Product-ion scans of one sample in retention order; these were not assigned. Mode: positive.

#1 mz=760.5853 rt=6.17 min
(184.0723,999)  (185.0736,102)  (760.5884,194)

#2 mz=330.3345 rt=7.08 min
(91.0561,47)  (312.3249,115)  (330.3365,999)

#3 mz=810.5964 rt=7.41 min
(184.0730,999)  (207.9986,120)  (808.5778,54)  (810.6003,102)

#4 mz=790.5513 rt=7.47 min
(184.0722,999)  (185.0756,104)  (341.3087,47)  (603.5353,202)  (604.5411,89)  (605.5519,257)  (606.5526,65)  (787.6135,53)

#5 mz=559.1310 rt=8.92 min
(223.0637,19)  (224.0650,18)  (301.0652,17)  (357.0676,22)  (559.1318,999)

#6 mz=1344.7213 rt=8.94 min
(146.9817,70)  (603.5339,40)  (625.5195,120)  (626.5262,32)  (749.5098,207)  (750.5123,73)  (782.5662,35)  (808.5848,999)  (809.5852,558)  (810.5867,104)

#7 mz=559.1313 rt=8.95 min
(559.1325,999)  (559.4205,54)  (559.5179,73)

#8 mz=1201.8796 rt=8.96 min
(146.9825,108)  (184.0736,166)  (625.5089,240)  (749.5137,251)  (750.5142,143)  (782.5688,85)  (808.5848,999)  (809.5896,519)  (810.5886,123)  (811.5874,63)

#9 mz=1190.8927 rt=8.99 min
(146.9809,175)  (184.0727,545)  (625.5188,190)  (749.5073,242)  (782.5699,318)  (783.5677,122)  (786.5989,263)  (808.5820,999)  (809.5891,408)  (810.5873,132)

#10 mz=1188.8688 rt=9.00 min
(146.9812,189)  (184.0741,787)  (625.5193,257)  (749.5071,299)  (750.5087,142)  (782.5654,484)  (783.5711,168)  (786.5995,292)  (808.5812,999)  (809.5915,511)

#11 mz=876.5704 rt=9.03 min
(146.9808,302)  (603.5291,120)  (604.5321,60)  (625.5212,181)  (626.5208,100)  (749.5145,452)  (750.5187,138)  (808.5814,999)  (809.5842,464)  (810.5901,147)

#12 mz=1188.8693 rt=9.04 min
(146.9817,193)  (184.0729,847)  (625.5143,137)  (749.5118,263)  (782.5690,290)  (783.5685,142)  (786.5935,303)  (787.6211,137)  (808.5834,999)  (809.5864,427)

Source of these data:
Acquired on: maXis
This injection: run type: blank; method: C18 RP-UHPLC, positive ESI, maXis Impact
Project: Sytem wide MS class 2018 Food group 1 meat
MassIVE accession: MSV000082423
